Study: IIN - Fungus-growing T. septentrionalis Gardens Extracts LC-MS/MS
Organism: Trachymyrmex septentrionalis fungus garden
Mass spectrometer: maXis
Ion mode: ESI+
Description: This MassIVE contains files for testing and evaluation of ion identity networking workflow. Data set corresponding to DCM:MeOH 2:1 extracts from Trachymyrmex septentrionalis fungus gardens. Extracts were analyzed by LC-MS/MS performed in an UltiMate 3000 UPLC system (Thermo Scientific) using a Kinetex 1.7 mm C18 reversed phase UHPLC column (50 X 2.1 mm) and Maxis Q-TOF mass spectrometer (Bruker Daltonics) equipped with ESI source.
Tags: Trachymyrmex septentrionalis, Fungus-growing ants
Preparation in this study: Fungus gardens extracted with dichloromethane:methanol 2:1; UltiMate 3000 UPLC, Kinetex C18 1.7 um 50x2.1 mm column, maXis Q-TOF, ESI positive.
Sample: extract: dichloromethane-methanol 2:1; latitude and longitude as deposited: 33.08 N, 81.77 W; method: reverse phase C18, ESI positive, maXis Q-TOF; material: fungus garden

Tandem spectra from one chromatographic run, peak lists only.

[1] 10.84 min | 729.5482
DOMINANT [over 50%]: m/z 687.450, 685.434, 449.302
INTERMEDIATE [15 to 50%]: m/z 336.185, 198.980, 676.460, 340.988, 215.056, 686.438, 727.552, 347.090, 449.085, 712.526, 257.114

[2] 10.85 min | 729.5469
DOMINANT [over 50%]: m/z 729.548
INTERMEDIATE [15 to 50%]: m/z 686.443
MINOR [up to 15%]: m/z 685.446, 727.503, 706.847, 449.301, 715.562, 181.978, 706.152, 705.417, 707.168, 279.162, 130.984, 687.450

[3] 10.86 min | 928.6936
DOMINANT [over 50%]: m/z 928.686
INTERMEDIATE [15 to 50%]: m/z 183.103, 129.989, 909.034, 363.156, 703.985, 926.735
MINOR [up to 15%]: m/z 158.979, 442.936, 146.982, 362.168, 318.152, 339.150, 802.007

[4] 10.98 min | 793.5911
DOMINANT [over 50%]: m/z 793.581
INTERMEDIATE [15 to 50%]: m/z 513.348, 514.339, 513.383, 195.099, 621.497, 706.750, 293.298, 576.414, 123.110, 355.138, 513.294, 599.506, 601.508

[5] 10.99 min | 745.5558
DOMINANT [over 50%]: m/z 745.549
INTERMEDIATE [15 to 50%]: m/z 633.430, 743.559
MINOR [up to 15%]: m/z 634.433, 521.318, 611.719, 522.301, 646.409, 184.074, 490.225, 561.277, 657.477, 685.294, 268.989

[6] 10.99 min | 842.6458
DOMINANT [over 50%]: m/z 842.638
MINOR [up to 15%]: m/z 618.372, 243.023, 447.057, 714.439, 263.241, 840.504, 283.032, 277.187, 241.837, 115.955, 838.548, 473.183, 504.235

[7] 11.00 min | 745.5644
DOMINANT [over 50%]: m/z 633.431, 634.445, 521.310, 743.566
INTERMEDIATE [15 to 50%]: m/z 409.183, 381.103, 633.486, 475.177, 546.247, 175.148, 253.071, 661.375, 724.820
MINOR [up to 15%]: m/z 523.482

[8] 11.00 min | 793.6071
DOMINANT [over 50%]: m/z 513.340, 600.516, 621.490, 514.350
INTERMEDIATE [15 to 50%]: m/z 491.374, 745.436, 706.113, 195.099, 565.332, 202.996, 252.180, 612.450, 513.431, 514.388

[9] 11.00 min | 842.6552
DOMINANT [over 50%]: m/z 840.634
INTERMEDIATE [15 to 50%]: m/z 730.513, 732.527, 246.144, 618.975, 734.011, 839.050, 448.278, 289.148, 616.322, 730.093, 263.999, 471.164, 627.990

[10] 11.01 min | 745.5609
DOMINANT [over 50%]: m/z 745.560
INTERMEDIATE [15 to 50%]: m/z 633.434
MINOR [up to 15%]: m/z 521.307, 634.425, 463.276, 185.015, 335.228, 195.095, 409.181, 224.095, 139.072, 677.396, 601.515, 119.082

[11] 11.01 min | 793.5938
DOMINANT [over 50%]: m/z 793.590
INTERMEDIATE [15 to 50%]: m/z 513.353, 491.368, 368.989, 109.099, 155.106, 657.002
MINOR [up to 15%]: m/z 193.045, 600.483, 224.103, 287.145, 337.287, 514.360, 714.008

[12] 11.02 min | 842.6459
DOMINANT [over 50%]: m/z 842.649
INTERMEDIATE [15 to 50%]: m/z 840.639
MINOR [up to 15%]: m/z 337.168, 839.616, 716.952, 730.515, 718.512, 293.190, 839.710, 739.430, 436.228, 840.115, 661.486, 731.598

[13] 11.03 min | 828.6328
DOMINANT [over 50%]: m/z 828.638, 391.283
INTERMEDIATE [15 to 50%]: m/z 378.282, 392.293, 200.111, 322.206, 575.438
MINOR [up to 15%]: m/z 207.142, 760.511, 637.285, 236.024, 303.094, 293.181, 384.834

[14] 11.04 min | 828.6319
DOMINANT [over 50%]: m/z 828.638, 391.280
INTERMEDIATE [15 to 50%]: m/z 167.051, 575.438, 258.013
MINOR [up to 15%]: m/z 480.356, 716.503, 112.951, 207.140, 146.117, 438.200, 553.077, 826.575, 350.189

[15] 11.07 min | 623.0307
DOMINANT [over 50%]: m/z 623.036, 540.009
INTERMEDIATE [15 to 50%]: m/z 393.972, 475.989, 558.020, 477.988, 415.975, 541.010, 621.365, 371.955, 246.926, 478.996, 331.956, 269.937

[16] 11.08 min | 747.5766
DOMINANT [over 50%]: m/z 747.579
INTERMEDIATE [15 to 50%]: m/z 745.561, 635.445
MINOR [up to 15%]: m/z 636.462, 633.446, 409.180, 523.325, 521.293, 337.223, 637.468, 241.064, 634.431, 607.384, 559.336

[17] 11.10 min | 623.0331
DOMINANT [over 50%]: m/z 623.037, 540.003
INTERMEDIATE [15 to 50%]: m/z 477.987, 541.027, 455.995, 292.918, 558.024, 475.989
MINOR [up to 15%]: m/z 229.916, 393.975, 189.964, 353.964, 227.928, 449.994

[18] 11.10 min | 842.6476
DOMINANT [over 50%]: m/z 842.651
INTERMEDIATE [15 to 50%]: m/z 840.627, 730.523
MINOR [up to 15%]: m/z 150.053, 783.957, 559.390, 128.138, 729.501, 184.865, 604.067, 815.039, 772.975, 787.614, 319.187

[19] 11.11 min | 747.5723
DOMINANT [over 50%]: m/z 747.576
MINOR [up to 15%]: m/z 635.444, 523.329, 745.559, 636.452, 633.434, 560.089, 637.450, 497.987, 634.442, 521.317, 594.490, 506.327, 614.548

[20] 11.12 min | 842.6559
DOMINANT [over 50%]: m/z 842.657
INTERMEDIATE [15 to 50%]: m/z 840.627
MINOR [up to 15%]: m/z 730.514, 294.165, 440.230, 767.344, 673.492, 785.630, 840.721, 615.663, 840.905, 735.256, 840.678, 471.154

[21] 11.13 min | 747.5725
DOMINANT [over 50%]: m/z 747.577
INTERMEDIATE [15 to 50%]: m/z 745.561
MINOR [up to 15%]: m/z 635.451, 636.448, 523.323, 521.309, 409.169, 524.341, 138.080, 505.313, 633.396, 305.170, 504.293, 447.016

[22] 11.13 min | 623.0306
DOMINANT [over 50%]: m/z 540.004, 623.029
INTERMEDIATE [15 to 50%]: m/z 558.022, 477.985, 455.992, 413.970, 331.953, 475.953, 125.991, 351.956
MINOR [up to 15%]: m/z 414.972, 168.004, 158.095, 310.985

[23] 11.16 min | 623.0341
DOMINANT [over 50%]: m/z 623.029, 540.001
INTERMEDIATE [15 to 50%]: m/z 413.982, 477.988, 331.948, 393.964, 558.012, 455.982, 351.951
MINOR [up to 15%]: m/z 475.983, 620.377, 316.950, 540.946, 266.923

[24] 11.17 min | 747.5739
DOMINANT [over 50%]: m/z 747.571
INTERMEDIATE [15 to 50%]: m/z 745.546
MINOR [up to 15%]: m/z 633.428, 635.453, 636.457, 521.308, 511.145, 513.017, 681.269, 523.336, 225.042, 353.215, 98.979, 409.176

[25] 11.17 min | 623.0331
DOMINANT [over 50%]: m/z 540.003, 623.028, 477.989
INTERMEDIATE [15 to 50%]: m/z 558.026, 393.964, 269.932, 224.970
MINOR [up to 15%]: m/z 413.982, 353.951, 394.975, 415.964, 330.946, 621.410, 289.945

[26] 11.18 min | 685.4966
DOMINANT [over 50%]: m/z 617.510
INTERMEDIATE [15 to 50%]: m/z 618.519, 683.439
MINOR [up to 15%]: m/z 682.283, 643.027, 619.563, 682.617, 423.021, 619.509, 313.268, 204.985, 180.960, 683.628, 538.505

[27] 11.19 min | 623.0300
DOMINANT [over 50%]: m/z 623.036, 540.004
INTERMEDIATE [15 to 50%]: m/z 475.999, 477.981, 415.966, 558.019, 541.012, 289.942
MINOR [up to 15%]: m/z 393.966, 331.963, 333.945, 455.962, 373.977, 413.978

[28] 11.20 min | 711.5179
DOMINANT [over 50%]: m/z 643.521
INTERMEDIATE [15 to 50%]: m/z 644.528, 551.323, 645.522, 709.472, 646.542, 313.004
MINOR [up to 15%]: m/z 435.279, 478.107, 294.209, 333.196, 611.444, 511.164, 607.978

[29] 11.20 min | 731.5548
DOMINANT [over 50%]: m/z 167.989, 239.021, 335.219, 446.994, 713.532, 727.959, 728.475, 524.991, 315.197, 663.470, 596.972, 728.528, 397.257, 711.545

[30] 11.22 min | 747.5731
DOMINANT [over 50%]: m/z 747.569, 745.553
INTERMEDIATE [15 to 50%]: m/z 633.436, 635.448, 634.424
MINOR [up to 15%]: m/z 351.221, 180.085, 523.330, 409.196, 636.452, 637.073, 333.300, 726.524, 744.514

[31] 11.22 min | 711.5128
DOMINANT [over 50%]: m/z 643.523, 644.537
INTERMEDIATE [15 to 50%]: m/z 149.132
MINOR [up to 15%]: m/z 317.206, 708.642, 405.176, 707.518, 700.156, 662.390, 622.046, 667.116, 644.671, 552.328, 646.534

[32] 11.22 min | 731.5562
DOMINANT [over 50%]: m/z 731.559
INTERMEDIATE [15 to 50%]: m/z 356.179
MINOR [up to 15%]: m/z 125.095, 313.199, 729.546, 185.002, 335.216, 714.550, 341.018, 597.005, 450.309, 174.942, 589.517, 336.217

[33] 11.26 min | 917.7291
DOMINANT [over 50%]: m/z 917.730
INTERMEDIATE [15 to 50%]: m/z 916.203, 225.036, 784.485, 224.209, 138.052, 204.078, 156.076, 371.125, 158.952, 337.172
MINOR [up to 15%]: m/z 319.221, 852.527, 260.862

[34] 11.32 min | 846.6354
DOMINANT [over 50%]: m/z 846.643
INTERMEDIATE [15 to 50%]: m/z 844.563, 735.518
MINOR [up to 15%]: m/z 233.858, 250.040, 337.159, 337.013, 845.062, 355.071, 346.204, 766.971, 221.050, 761.606, 396.320

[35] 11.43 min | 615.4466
DOMINANT [over 50%]: m/z 615.453
INTERMEDIATE [15 to 50%]: m/z 612.398, 346.034, 355.321, 363.045, 167.993, 236.738
MINOR [up to 15%]: m/z 297.286, 237.113

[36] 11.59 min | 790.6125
DOMINANT [over 50%]: m/z 722.624
INTERMEDIATE [15 to 50%]: m/z 723.639, 184.073, 211.092, 420.255
MINOR [up to 15%]: m/z 724.638, 788.619, 745.500, 117.960, 403.264, 575.497, 335.219, 456.088, 434.278

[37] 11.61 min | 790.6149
DOMINANT [over 50%]: m/z 722.620
INTERMEDIATE [15 to 50%]: m/z 723.639, 420.266
MINOR [up to 15%]: m/z 787.603, 724.630, 722.685, 786.630, 505.336, 786.596, 787.137, 721.422, 764.025, 788.640, 576.503

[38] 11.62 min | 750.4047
DOMINANT [over 50%]: m/z 709.378
INTERMEDIATE [15 to 50%]: m/z 711.374, 710.378
MINOR [up to 15%]: m/z 711.419, 712.382, 691.464, 248.120, 709.134, 710.215, 725.815, 395.249, 381.056, 295.180, 357.940

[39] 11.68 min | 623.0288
DOMINANT [over 50%]: m/z 540.008, 623.036
INTERMEDIATE [15 to 50%]: m/z 477.990, 331.960, 475.989, 413.980, 541.006, 620.393, 374.257
MINOR [up to 15%]: m/z 578.402, 558.012, 619.390, 476.994, 289.934

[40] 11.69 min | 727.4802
DOMINANT [over 50%]: m/z 727.480, 725.506
INTERMEDIATE [15 to 50%]: m/z 725.165
MINOR [up to 15%]: m/z 502.321, 337.172, 156.035, 725.804, 685.401, 141.167, 685.435, 509.281, 221.106, 519.348, 685.057

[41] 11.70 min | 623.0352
DOMINANT [over 50%]: m/z 623.032, 540.002, 558.013
INTERMEDIATE [15 to 50%]: m/z 455.980, 477.995, 393.970, 331.950, 478.984, 541.024, 602.032, 559.001, 265.941, 391.973, 457.990

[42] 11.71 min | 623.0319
DOMINANT [over 50%]: m/z 623.037
INTERMEDIATE [15 to 50%]: m/z 540.002, 393.969, 477.981, 541.020, 475.999, 621.421, 558.009, 493.991, 372.941
MINOR [up to 15%]: m/z 619.356, 394.966, 123.993, 436.973

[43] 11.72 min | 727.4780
DOMINANT [over 50%]: m/z 727.476
INTERMEDIATE [15 to 50%]: m/z 724.840, 109.101, 686.427, 685.419, 725.497, 110.072, 685.463, 129.988, 725.108
MINOR [up to 15%]: m/z 151.070, 561.324, 468.300, 621.027

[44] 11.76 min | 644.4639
DOMINANT [over 50%]: m/z 644.465
INTERMEDIATE [15 to 50%]: m/z 642.595
MINOR [up to 15%]: m/z 167.055, 261.903, 437.015, 471.339, 517.342, 579.020, 411.337, 336.999, 407.071, 145.084, 323.292, 512.139

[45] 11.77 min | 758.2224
DOMINANT [over 50%]: m/z 299.061
INTERMEDIATE [15 to 50%]: m/z 355.069, 359.035, 225.040, 341.015, 429.089, 281.049, 167.057, 239.093, 415.031, 149.054, 301.061, 240.089, 356.067

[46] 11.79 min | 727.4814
DOMINANT [over 50%]: m/z 727.484
INTERMEDIATE [15 to 50%]: m/z 725.179
MINOR [up to 15%]: m/z 725.828, 686.434, 724.836, 725.521, 725.457, 630.872, 253.075, 682.438, 333.204, 405.332, 648.346, 687.438

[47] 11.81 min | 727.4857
DOMINANT [over 50%]: m/z 727.482
INTERMEDIATE [15 to 50%]: m/z 685.430
MINOR [up to 15%]: m/z 725.154, 121.100, 450.341, 333.211, 725.449, 435.192, 565.529, 119.952, 204.964, 642.384, 686.447, 184.961

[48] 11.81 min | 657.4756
DOMINANT [over 50%]: m/z 657.470
MINOR [up to 15%]: m/z 509.359, 399.072, 530.378, 587.138, 283.185, 477.217, 250.966, 580.414, 589.010, 486.316, 477.173, 586.385

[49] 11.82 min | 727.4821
DOMINANT [over 50%]: m/z 727.484
MINOR [up to 15%]: m/z 725.463, 685.430, 725.075, 725.512, 642.388, 658.484, 725.167, 295.096, 661.534, 176.073, 724.839, 240.965, 588.546

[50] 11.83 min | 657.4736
DOMINANT [over 50%]: m/z 657.469
MINOR [up to 15%]: m/z 589.972, 508.943, 543.466, 618.967, 589.517, 323.291, 474.216, 617.004, 655.593, 618.932, 572.960, 215.176, 615.464

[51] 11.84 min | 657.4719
DOMINANT [over 50%]: m/z 657.473
MINOR [up to 15%]: m/z 313.202, 655.420, 617.496, 286.977, 247.235, 655.921, 654.496, 655.216, 530.368, 537.021, 404.964, 614.426, 593.294

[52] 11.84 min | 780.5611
DOMINANT [over 50%]: m/z 184.073
MINOR [up to 15%]: m/z 740.965, 520.273, 185.072, 659.897, 118.085, 268.998, 376.959, 504.261, 599.495, 622.010, 725.457, 597.486, 598.498

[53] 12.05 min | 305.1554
DOMINANT [over 50%]: m/z 305.154
MINOR [up to 15%]: m/z 303.209, 185.116, 212.907, 267.094

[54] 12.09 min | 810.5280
DOMINANT [over 50%]: m/z 236.033
INTERMEDIATE [15 to 50%]: m/z 138.051, 576.504
MINOR [up to 15%]: m/z 153.123, 420.184, 722.621, 695.468, 575.531, 727.474, 574.029, 600.524, 807.597, 297.161, 236.975

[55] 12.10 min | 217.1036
DOMINANT [over 50%]: m/z 217.104
INTERMEDIATE [15 to 50%]: m/z 148.092
MINOR [up to 15%]: m/z 200.120, 174.100, 177.133, 175.125, 197.097

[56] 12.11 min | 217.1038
DOMINANT [over 50%]: m/z 217.103
MINOR [up to 15%]: m/z 145.076, 176.116, 171.095, 106.086, 201.102, 175.109, 215.124, 123.120

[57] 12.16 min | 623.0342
DOMINANT [over 50%]: m/z 623.034, 540.006
INTERMEDIATE [15 to 50%]: m/z 477.985, 475.994, 393.972, 558.019, 455.985, 331.950
MINOR [up to 15%]: m/z 415.975, 541.004, 559.027, 413.979, 290.925, 351.964

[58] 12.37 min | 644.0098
DOMINANT [over 50%]: m/z 644.006
INTERMEDIATE [15 to 50%]: m/z 142.990, 376.919, 411.773
MINOR [up to 15%]: m/z 224.882, 454.769, 465.127, 231.868, 400.434, 243.039, 292.801, 309.896, 383.006, 283.881

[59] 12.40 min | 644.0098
DOMINANT [over 50%]: m/z 446.455, 353.738, 606.627, 437.755, 186.879, 291.941, 363.773, 509.666, 203.903, 269.104, 206.931, 510.160, 115.939, 139.079

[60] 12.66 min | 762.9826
DOMINANT [over 50%]: m/z 677.960, 695.977, 721.955, 739.957
INTERMEDIATE [15 to 50%]: m/z 602.035, 675.963, 722.971, 678.969, 705.979
MINOR [up to 15%]: m/z 540.012, 393.969, 230.882, 693.992, 126.027

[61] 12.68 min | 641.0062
DOMINANT [over 50%]: m/z 602.022
INTERMEDIATE [15 to 50%]: m/z 637.984, 482.235, 348.169, 622.057, 640.998, 573.838, 318.800, 518.025, 463.667, 352.865, 326.820, 462.247, 437.759

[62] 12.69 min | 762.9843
DOMINANT [over 50%]: m/z 677.968, 721.956
INTERMEDIATE [15 to 50%]: m/z 695.966, 678.965, 739.970, 602.037, 540.003, 603.038, 701.962, 693.956, 455.985
MINOR [up to 15%]: m/z 540.046, 696.972, 722.947

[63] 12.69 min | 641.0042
DOMINANT [over 50%]: m/z 602.030
INTERMEDIATE [15 to 50%]: m/z 620.645, 546.418, 530.703, 539.987, 162.916, 622.029, 499.742, 298.888, 266.913, 530.829, 398.826, 309.959, 305.973

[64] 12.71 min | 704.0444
DOMINANT [over 50%]: m/z 644.014
INTERMEDIATE [15 to 50%]: m/z 644.996, 622.026, 588.625, 472.992, 603.012, 579.362, 602.019
MINOR [up to 15%]: m/z 233.971, 473.118, 435.696, 296.113, 336.729, 516.710

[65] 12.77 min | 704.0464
DOMINANT [over 50%]: m/z 644.008
INTERMEDIATE [15 to 50%]: m/z 645.011, 569.281
MINOR [up to 15%]: m/z 300.824, 516.618, 386.771, 679.983, 134.976, 614.716, 639.802, 418.804, 409.691, 675.952, 581.999

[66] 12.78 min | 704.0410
DOMINANT [over 50%]: m/z 644.011
INTERMEDIATE [15 to 50%]: m/z 645.006, 379.860, 593.053, 685.973, 351.990, 373.992
MINOR [up to 15%]: m/z 479.993, 505.281, 398.820, 457.967, 359.242, 309.954, 613.344

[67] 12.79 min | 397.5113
DOMINANT [over 50%]: m/z 115.958
INTERMEDIATE [15 to 50%]: m/z 133.968, 113.962
MINOR [up to 15%]: m/z 131.974, 338.982, 295.975, 373.977, 317.975, 371.971, 298.966, 331.960, 308.856, 330.010, 115.996

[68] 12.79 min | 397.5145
DOMINANT [over 50%]: m/z 115.958
INTERMEDIATE [15 to 50%]: m/z 133.969
MINOR [up to 15%]: m/z 295.987, 298.975, 317.985, 131.974, 373.966, 351.962, 338.977, 355.956, 332.940, 157.969, 247.936, 308.976

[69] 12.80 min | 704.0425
DOMINANT [over 50%]: m/z 644.010
INTERMEDIATE [15 to 50%]: m/z 645.009
MINOR [up to 15%]: m/z 540.008, 570.542, 342.240, 622.037, 508.707, 621.998, 602.111, 386.768, 583.285, 527.135, 433.975, 452.418

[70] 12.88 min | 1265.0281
DOMINANT [over 50%]: m/z 644.008
INTERMEDIATE [15 to 50%]: m/z 645.015, 622.018
MINOR [up to 15%]: m/z 706.003, 639.088, 644.152, 1112.395, 867.869, 941.810, 729.947, 851.916, 884.713, 1034.444, 591.694

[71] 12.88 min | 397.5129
DOMINANT [over 50%]: m/z 115.959, 133.967
INTERMEDIATE [15 to 50%]: m/z 113.964, 277.967, 318.977, 316.978, 338.985, 317.978, 247.935, 131.973
MINOR [up to 15%]: m/z 325.983, 286.981, 298.963, 115.937

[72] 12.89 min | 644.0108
DOMINANT [over 50%]: m/z 644.008
INTERMEDIATE [15 to 50%]: m/z 602.034
MINOR [up to 15%]: m/z 538.007, 371.811, 539.990, 582.012, 288.855, 246.984, 206.951, 275.910, 603.019, 311.948, 269.996, 561.987

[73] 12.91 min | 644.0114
DOMINANT [over 50%]: m/z 644.012
INTERMEDIATE [15 to 50%]: m/z 602.018, 540.004
MINOR [up to 15%]: m/z 603.012, 480.884, 574.747, 640.985, 190.976, 212.900, 447.081, 585.128, 300.987, 622.036, 521.988

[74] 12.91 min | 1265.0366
DOMINANT [over 50%]: m/z 644.015
INTERMEDIATE [15 to 50%]: m/z 645.012
MINOR [up to 15%]: m/z 646.009, 644.109, 234.919, 363.769, 1074.614, 394.915, 737.974, 1135.321, 645.674, 556.869, 436.959, 622.015

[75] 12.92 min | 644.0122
DOMINANT [over 50%]: m/z 644.012
INTERMEDIATE [15 to 50%]: m/z 186.957
MINOR [up to 15%]: m/z 373.977, 602.018, 270.973, 133.968, 518.026, 448.835, 461.146, 330.006, 477.844, 248.976, 638.005, 523.768

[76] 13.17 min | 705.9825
DOMINANT [over 50%]: m/z 644.005, 705.974
INTERMEDIATE [15 to 50%]: m/z 645.011, 603.048, 602.024, 226.955
MINOR [up to 15%]: m/z 646.038, 499.000, 584.106, 476.714, 622.025, 643.947, 406.820, 602.974

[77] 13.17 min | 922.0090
DOMINANT [over 50%]: m/z 922.012
INTERMEDIATE [15 to 50%]: m/z 711.952, 735.980, 847.785
MINOR [up to 15%]: m/z 817.088, 705.907, 469.907, 696.599, 591.884, 298.929, 657.941, 235.891, 504.714, 600.023

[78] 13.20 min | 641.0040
DOMINANT [over 50%]: m/z 602.026
INTERMEDIATE [15 to 50%]: m/z 455.970, 603.106, 518.035, 600.962, 601.944, 477.993, 604.033, 519.741, 360.188, 542.019, 602.199, 595.989, 478.980

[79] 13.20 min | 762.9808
DOMINANT [over 50%]: m/z 677.961, 721.952, 739.966, 695.968
INTERMEDIATE [15 to 50%]: m/z 602.021, 705.989, 722.959, 678.971, 714.004, 675.934, 622.019, 437.994, 657.936, 398.981

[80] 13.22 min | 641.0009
DOMINANT [over 50%]: m/z 602.026
INTERMEDIATE [15 to 50%]: m/z 538.039, 287.954, 290.979, 540.177
MINOR [up to 15%]: m/z 467.944, 431.389, 554.886, 482.727, 351.956, 498.028, 539.991, 637.988, 435.978

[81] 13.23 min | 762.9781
DOMINANT [over 50%]: m/z 677.962, 721.948, 695.968
INTERMEDIATE [15 to 50%]: m/z 678.973, 602.026, 739.961, 693.980, 624.026, 333.000, 139.047, 622.018, 466.894, 705.978, 442.959

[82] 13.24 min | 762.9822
DOMINANT [over 50%]: m/z 677.971, 721.938
INTERMEDIATE [15 to 50%]: m/z 695.977, 602.021, 540.011, 678.977, 722.972, 675.958, 554.940
MINOR [up to 15%]: m/z 105.038, 212.981, 456.007, 739.966, 513.745

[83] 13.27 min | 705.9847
DOMINANT [over 50%]: m/z 644.015
INTERMEDIATE [15 to 50%]: m/z 705.978, 582.009, 602.016, 685.970
MINOR [up to 15%]: m/z 615.464, 601.972, 677.981, 309.951, 567.007, 339.770, 198.945, 688.047, 575.957

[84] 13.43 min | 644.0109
DOMINANT [over 50%]: m/z 644.008
INTERMEDIATE [15 to 50%]: m/z 602.034
MINOR [up to 15%]: m/z 639.972, 603.033, 298.993, 147.959, 537.993, 229.033, 414.946, 167.923, 512.022, 393.967, 308.057, 269.943

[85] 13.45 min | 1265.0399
DOMINANT [over 50%]: m/z 644.016
INTERMEDIATE [15 to 50%]: m/z 622.038, 645.019
MINOR [up to 15%]: m/z 575.649, 646.068, 865.880, 1031.385, 254.971, 893.972, 601.799, 734.596, 643.007, 1160.863, 466.917

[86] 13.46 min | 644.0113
DOMINANT [over 50%]: m/z 644.011
INTERMEDIATE [15 to 50%]: m/z 602.021, 488.764
MINOR [up to 15%]: m/z 518.005, 582.024, 640.992, 309.931, 559.021, 476.986, 458.972, 475.970, 495.994, 520.008, 602.997

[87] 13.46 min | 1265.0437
DOMINANT [over 50%]: m/z 644.012
INTERMEDIATE [15 to 50%]: m/z 645.021
MINOR [up to 15%]: m/z 220.929, 563.102, 1204.739, 1216.611, 632.605, 554.697, 585.839, 647.003, 576.724, 646.025, 885.082, 608.059

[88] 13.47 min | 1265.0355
DOMINANT [over 50%]: m/z 644.034
MINOR [up to 15%]: m/z 644.995, 840.621, 312.787, 945.291, 620.659, 1159.331, 646.020, 942.525, 319.036, 383.870, 622.034, 541.339, 796.895

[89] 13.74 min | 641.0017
DOMINANT [over 50%]: m/z 602.021
INTERMEDIATE [15 to 50%]: m/z 641.001, 603.023, 457.990
MINOR [up to 15%]: m/z 288.940, 562.006, 631.018, 417.842, 458.049, 477.983, 463.802, 602.136, 455.997, 524.774

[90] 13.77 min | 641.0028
DOMINANT [over 50%]: m/z 602.026
INTERMEDIATE [15 to 50%]: m/z 540.003, 291.139
MINOR [up to 15%]: m/z 582.021, 319.988, 547.713, 603.024, 562.011, 518.864, 518.946, 576.894, 619.985, 477.977, 352.021

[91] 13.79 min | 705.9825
DOMINANT [over 50%]: m/z 705.985
INTERMEDIATE [15 to 50%]: m/z 644.020, 602.024, 582.012, 602.084, 645.028
MINOR [up to 15%]: m/z 327.969, 645.951, 685.952, 685.989, 351.009, 518.008, 479.985, 636.210
